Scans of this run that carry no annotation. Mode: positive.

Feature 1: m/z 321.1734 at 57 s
84.0809 (I=45)
86.0981 (I=44)
102.0572 (I=42)
112.0856 (I=62)
117.0641 (I=47)
127.0859 (I=67)
129.0996 (I=56)
136.0643 (I=61)
137.0738 (I=56)
155.0818 (I=127)
169.0972 (I=42)
175.1230 (I=54)
233.1283 (I=255)
244.1688 (I=61)
249.1437 (I=51)
255.1477 (I=42)
260.1369 (I=61)
261.1237 (I=999)
262.1273 (I=219)
270.1435 (I=53)
272.1749 (I=44)
275.0555 (I=67)
303.1448 (I=121)
312.1657 (I=43)
321.1737 (I=89)

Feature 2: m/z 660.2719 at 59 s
97.0300 (I=87)
112.0547 (I=107)
115.0469 (I=41)
133.0499 (I=148)
136.0593 (I=57)
152.0607 (I=103)
200.1284 (I=200)
201.1317 (I=41)
210.1156 (I=100)
211.0609 (I=61)
218.1393 (I=143)
219.1403 (I=88)
228.1233 (I=175)
229.0786 (I=60)
242.1384 (I=47)
246.1346 (I=999)
247.1441 (I=52)
264.1510 (I=105)
274.1006 (I=42)
281.0854 (I=44)
293.0767 (I=43)
332.1644 (I=57)
339.1636 (I=142)
340.0457 (I=42)
378.1752 (I=84)
477.6771 (I=50)
523.7417 (I=60)
642.2507 (I=57)

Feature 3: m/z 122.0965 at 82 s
77.0390 (I=455)
78.9859 (I=139)
79.0536 (I=422)
80.0576 (I=48)
80.9835 (I=62)
84.9560 (I=51)
91.0538 (I=46)
95.0505 (I=100)
96.9951 (I=123)
103.0527 (I=450)
105.0445 (I=185)
105.0697 (I=999)
106.0744 (I=205)
109.9451 (I=63)
117.9581 (I=54)

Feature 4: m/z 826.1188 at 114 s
146.0602 (I=62)
152.0601 (I=44)
164.9308 (I=41)
188.0694 (I=298)
189.0709 (I=94)
205.0969 (I=105)
211.0619 (I=41)
233.0916 (I=51)
280.1136 (I=92)
408.1552 (I=49)
501.0321 (I=51)
549.5155 (I=42)
563.9871 (I=44)
584.9455 (I=41)
609.8337 (I=55)
621.9675 (I=51)
622.0279 (I=999)
622.9721 (I=40)
623.0302 (I=183)
685.0251 (I=44)
727.1436 (I=48)

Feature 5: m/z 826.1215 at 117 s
188.0709 (I=349)
205.0971 (I=162)
227.0844 (I=51)
622.0295 (I=999)
623.0320 (I=136)

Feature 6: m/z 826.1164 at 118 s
146.0621 (I=87)
188.0702 (I=405)
205.1003 (I=112)
622.0276 (I=999)
623.0364 (I=130)

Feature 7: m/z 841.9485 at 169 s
86.0961 (I=98)
114.1256 (I=83)
120.0785 (I=82)
127.0840 (I=90)
183.1490 (I=207)
211.1436 (I=105)
219.1053 (I=79)
228.1035 (I=67)
248.1463 (I=68)
275.1444 (I=71)
309.1904 (I=68)
337.1865 (I=122)
365.1794 (I=285)
394.2110 (I=113)
415.2366 (I=153)
422.2009 (I=999)
423.1994 (I=217)
424.2115 (I=94)
484.2484 (I=80)
507.2929 (I=93)
523.2547 (I=95)
535.2795 (I=212)
537.3091 (I=113)
574.8099 (I=221)
575.8102 (I=89)
608.3617 (I=66)
684.7384 (I=70)
750.4336 (I=71)

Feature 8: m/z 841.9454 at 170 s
86.0955 (I=101)
131.0875 (I=68)
173.0910 (I=155)
183.1436 (I=73)
211.1439 (I=77)
288.9370 (I=63)
337.1843 (I=130)
338.1887 (I=68)
343.0760 (I=64)
349.1321 (I=69)
365.1798 (I=94)
394.2005 (I=126)
415.2369 (I=190)
422.2054 (I=999)
423.2019 (I=130)
507.2995 (I=131)
535.2874 (I=594)
536.2843 (I=103)
537.2925 (I=173)
574.8083 (I=76)
575.2576 (I=79)
575.3185 (I=122)
634.3268 (I=77)
694.9148 (I=94)
715.9348 (I=98)
740.0860 (I=69)
767.8456 (I=78)
835.6188 (I=68)

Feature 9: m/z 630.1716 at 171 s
85.0274 (I=76)
86.0960 (I=94)
153.0194 (I=270)
171.0276 (I=94)
177.0553 (I=87)
219.0192 (I=57)
301.0762 (I=62)
303.0875 (I=999)
304.0860 (I=142)
305.0866 (I=98)
316.0667 (I=85)
325.0742 (I=333)
328.0529 (I=110)
331.0635 (I=150)
331.1024 (I=697)
332.1014 (I=121)
346.1046 (I=59)
377.0588 (I=97)
401.0637 (I=88)
419.0664 (I=121)
442.0399 (I=57)
476.1162 (I=307)
483.1120 (I=130)
503.0858 (I=113)
505.0988 (I=63)
516.8694 (I=56)
521.0990 (I=99)
627.1785 (I=89)

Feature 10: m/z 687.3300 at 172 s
84.0806 (I=126)
86.0994 (I=117)
148.0354 (I=123)
212.1043 (I=128)
217.0873 (I=215)
229.1552 (I=999)
288.1186 (I=233)
303.0854 (I=128)
315.0892 (I=128)
343.1973 (I=222)
355.8236 (I=149)
408.6929 (I=146)
440.2627 (I=245)
441.2522 (I=206)
447.2187 (I=119)
500.2816 (I=144)
500.6767 (I=119)
511.5751 (I=123)
513.2396 (I=119)
547.1877 (I=137)
582.6556 (I=123)
583.6763 (I=137)
633.1915 (I=174)
647.3077 (I=258)
649.1431 (I=235)
656.1663 (I=167)
667.1561 (I=606)
685.1747 (I=224)

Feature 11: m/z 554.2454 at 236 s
100.9491 (I=18)
120.0257 (I=31)
148.0002 (I=14)
180.9584 (I=14)
184.0793 (I=16)
209.7564 (I=14)
212.1397 (I=14)
217.1386 (I=17)
253.0943 (I=16)
260.1327 (I=13)
275.8943 (I=16)
300.9360 (I=23)
337.2412 (I=14)
347.2144 (I=15)
350.8907 (I=19)
392.7495 (I=20)
421.2419 (I=17)
426.2391 (I=15)
448.9469 (I=13)
475.4293 (I=19)
502.2561 (I=27)
519.2522 (I=16)
536.2399 (I=132)
537.2403 (I=35)
544.8362 (I=13)
546.3532 (I=16)
549.6420 (I=20)
554.2466 (I=999)

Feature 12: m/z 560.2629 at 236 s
159.1124 (I=18)
170.0604 (I=13)
176.1181 (I=15)
240.1322 (I=16)
243.0438 (I=17)
244.0270 (I=22)
257.1044 (I=16)
260.1614 (I=16)
274.9164 (I=21)
321.8196 (I=12)
337.2503 (I=24)
395.1889 (I=12)
445.2594 (I=17)
460.2316 (I=12)
486.2185 (I=13)
487.2358 (I=16)
492.8655 (I=13)
494.5814 (I=12)
497.8951 (I=16)
506.2360 (I=24)
517.7021 (I=16)
521.2233 (I=16)
522.8084 (I=17)
524.2599 (I=15)
555.2427 (I=24)
557.2014 (I=19)
558.2383 (I=48)
560.2612 (I=999)

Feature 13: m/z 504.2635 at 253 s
80.9457 (I=68)
127.0044 (I=60)
158.0822 (I=100)
185.1621 (I=121)
205.0862 (I=60)
211.0381 (I=70)
216.9402 (I=64)
224.9395 (I=82)
241.7368 (I=46)
294.8636 (I=60)
325.1397 (I=56)
336.8470 (I=72)
340.1825 (I=66)
342.9362 (I=52)
344.8734 (I=68)
368.8882 (I=74)
411.2811 (I=68)
412.8496 (I=98)
440.8201 (I=88)
446.2857 (I=68)
468.2362 (I=42)
486.2500 (I=330)
487.2415 (I=141)
489.8075 (I=80)
504.2615 (I=999)

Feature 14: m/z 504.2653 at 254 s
145.0074 (I=44)
169.9883 (I=48)
187.1461 (I=62)
204.9318 (I=35)
226.9410 (I=64)
232.0342 (I=67)
243.1272 (I=67)
254.8317 (I=58)
264.9398 (I=62)
287.1244 (I=57)
292.9824 (I=74)
294.1347 (I=50)
294.9509 (I=50)
295.8688 (I=48)
305.9131 (I=62)
308.8893 (I=42)
320.8918 (I=71)
336.8681 (I=64)
346.9801 (I=60)
360.9637 (I=51)
379.1850 (I=51)
448.9552 (I=57)
457.9258 (I=48)
467.0898 (I=81)
468.2424 (I=57)
486.2513 (I=133)
488.2603 (I=67)
504.2651 (I=999)

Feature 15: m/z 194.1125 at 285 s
79.0563 (I=54)
89.0366 (I=89)
94.9450 (I=46)
95.0473 (I=114)
95.0871 (I=67)
107.0496 (I=822)
118.9154 (I=42)
119.0530 (I=60)
135.0442 (I=999)
151.1093 (I=72)
160.9090 (I=53)
194.1132 (I=63)

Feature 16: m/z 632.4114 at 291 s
355.2629 (I=999)
356.2681 (I=258)
373.2740 (I=195)
374.2764 (I=49)
431.2766 (I=270)
432.2806 (I=48)
447.2420 (I=186)
448.2470 (I=51)
465.2502 (I=215)
466.2540 (I=62)
483.2665 (I=47)

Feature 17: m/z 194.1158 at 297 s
99.0244 (I=72)
107.0497 (I=571)
135.0439 (I=999)
136.0456 (I=46)
171.9590 (I=49)
183.0417 (I=80)

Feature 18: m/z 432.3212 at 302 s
76.0404 (I=425)
81.0626 (I=475)
107.0845 (I=462)
147.1196 (I=400)
149.1313 (I=475)
158.9650 (I=437)
160.1216 (I=425)
161.1274 (I=924)
162.1386 (I=287)
185.1328 (I=500)
191.0223 (I=350)
197.8929 (I=425)
201.1641 (I=774)
215.1822 (I=400)
226.9539 (I=999)
232.9313 (I=375)
233.1766 (I=512)
244.1793 (I=462)
257.8645 (I=624)
272.2108 (I=524)
280.9862 (I=500)
306.2095 (I=387)
332.9588 (I=350)
339.2611 (I=500)
340.2682 (I=425)
395.1965 (I=387)
411.3040 (I=300)
429.3101 (I=300)

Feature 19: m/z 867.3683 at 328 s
84.0451 (I=85)
110.0728 (I=51)
120.0832 (I=106)
136.0734 (I=88)
181.0639 (I=59)
188.0748 (I=52)
197.1331 (I=49)
213.1616 (I=79)
283.1123 (I=49)
342.8916 (I=70)
351.1346 (I=51)
391.1794 (I=58)
391.2148 (I=54)
400.2166 (I=49)
437.1961 (I=121)
453.1201 (I=54)
453.1676 (I=999)
454.1693 (I=314)
455.1668 (I=133)
503.7819 (I=52)
643.2950 (I=54)
670.3427 (I=60)
684.7596 (I=55)
689.9949 (I=55)
705.3750 (I=54)
708.9028 (I=55)
736.6046 (I=55)
859.9855 (I=81)

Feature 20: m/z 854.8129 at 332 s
86.0972 (I=88)
133.9836 (I=53)
181.0976 (I=45)
217.0884 (I=48)
218.9132 (I=53)
224.0887 (I=51)
226.9529 (I=102)
262.1240 (I=43)
268.1781 (I=49)
285.1583 (I=51)
312.1904 (I=48)
316.8626 (I=48)
353.2166 (I=47)
369.1861 (I=46)
410.2441 (I=41)
417.1333 (I=46)
437.1969 (I=999)
438.1928 (I=438)
439.2055 (I=129)
448.8476 (I=46)
547.2068 (I=46)
557.5276 (I=45)
630.8823 (I=41)
652.3702 (I=45)
668.9179 (I=42)
771.3856 (I=42)

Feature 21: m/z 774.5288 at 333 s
90.9765 (I=77)
158.9655 (I=64)
165.0458 (I=73)
219.1558 (I=92)
222.9285 (I=90)
226.9538 (I=69)
235.1679 (I=83)
266.1206 (I=68)
306.1146 (I=75)
317.1934 (I=69)
326.2348 (I=64)
357.1895 (I=113)
362.9206 (I=103)
366.8712 (I=69)
389.9704 (I=66)
412.9857 (I=69)
436.8717 (I=79)
437.1930 (I=999)
438.1949 (I=464)
439.2022 (I=145)
439.9554 (I=83)
457.8277 (I=75)
474.0659 (I=66)
514.9762 (I=69)
520.8644 (I=96)
562.8129 (I=96)
617.8146 (I=66)
731.4147 (I=90)

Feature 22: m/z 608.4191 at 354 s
221.1556 (I=48)
247.1720 (I=41)
275.2020 (I=60)
339.2645 (I=40)
357.2802 (I=999)
358.2863 (I=285)
359.2798 (I=47)
403.2724 (I=42)
431.2475 (I=133)
449.2552 (I=246)
450.2680 (I=72)
467.2702 (I=118)
468.2726 (I=47)

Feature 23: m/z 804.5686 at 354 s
415.2821 (I=999)
416.2860 (I=205)
433.2927 (I=170)

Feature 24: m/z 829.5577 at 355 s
415.2858 (I=108)
437.1936 (I=217)
437.2642 (I=999)
438.2680 (I=195)
829.5572 (I=112)

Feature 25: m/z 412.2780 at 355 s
127.0752 (I=66)
135.0759 (I=93)
135.1155 (I=76)
136.1177 (I=58)
147.1181 (I=107)
149.1327 (I=136)
153.0911 (I=67)
161.1306 (I=131)
164.1515 (I=58)
181.1171 (I=100)
195.1365 (I=79)
201.1640 (I=139)
215.1751 (I=90)
217.2085 (I=61)
229.1928 (I=120)
247.1753 (I=173)
261.1893 (I=139)
263.2015 (I=59)
279.0867 (I=70)
315.2373 (I=63)
316.8656 (I=64)
339.2690 (I=127)
344.8823 (I=62)
357.2800 (I=999)
358.2836 (I=302)
386.2615 (I=61)
395.2296 (I=70)
403.2687 (I=64)

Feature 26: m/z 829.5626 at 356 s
415.2803 (I=148)
437.1925 (I=364)
437.2640 (I=999)
438.2016 (I=146)
438.2672 (I=194)
829.5574 (I=323)

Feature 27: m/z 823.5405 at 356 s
133.0636 (I=28)
357.2830 (I=77)
365.2297 (I=28)
413.2630 (I=24)
415.2821 (I=138)
416.2574 (I=34)
416.2920 (I=69)
431.2576 (I=169)
432.2588 (I=89)
432.3078 (I=25)
433.2889 (I=53)
437.1939 (I=129)
437.2616 (I=228)
438.2562 (I=25)
449.2596 (I=112)
450.2957 (I=31)
467.2721 (I=55)
468.2784 (I=23)
511.2103 (I=29)
619.4031 (I=26)
627.3945 (I=90)
627.9033 (I=73)
628.4102 (I=31)
706.1913 (I=26)
772.3913 (I=29)
807.4531 (I=23)
808.5953 (I=27)
823.5369 (I=999)

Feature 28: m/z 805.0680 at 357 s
415.2816 (I=999)
416.2852 (I=233)
433.2924 (I=155)

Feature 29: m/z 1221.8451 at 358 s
437.2638 (I=501)
438.2685 (I=124)
824.5408 (I=106)
825.5459 (I=88)
829.5546 (I=999)
830.5590 (I=452)
831.5616 (I=143)

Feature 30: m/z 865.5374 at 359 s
80.9465 (I=120)
82.9449 (I=154)
85.0487 (I=51)
90.9759 (I=51)
216.9431 (I=60)
261.1856 (I=70)
335.0976 (I=61)
357.2831 (I=48)
417.2930 (I=50)
437.2643 (I=188)
438.2669 (I=122)
442.2860 (I=61)
449.2660 (I=102)
467.2747 (I=88)
473.2396 (I=999)
474.2464 (I=181)
475.2356 (I=251)
476.2409 (I=96)
489.2366 (I=62)
550.2408 (I=64)
562.8254 (I=74)
605.2257 (I=69)
669.1597 (I=51)
759.1611 (I=56)
807.5856 (I=65)
824.5973 (I=71)
826.5428 (I=108)
863.4906 (I=46)

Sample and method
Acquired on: maXis
Study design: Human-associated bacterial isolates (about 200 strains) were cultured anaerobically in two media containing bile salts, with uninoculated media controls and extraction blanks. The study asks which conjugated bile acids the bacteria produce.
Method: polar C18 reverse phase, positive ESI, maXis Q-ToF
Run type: medium control
Medium: fecal culture medium with bile salts
Time: 72 h anaerobic incubation
Strain: Propionibacterium acnes HL086PA1
Extract: methanol
Dataset: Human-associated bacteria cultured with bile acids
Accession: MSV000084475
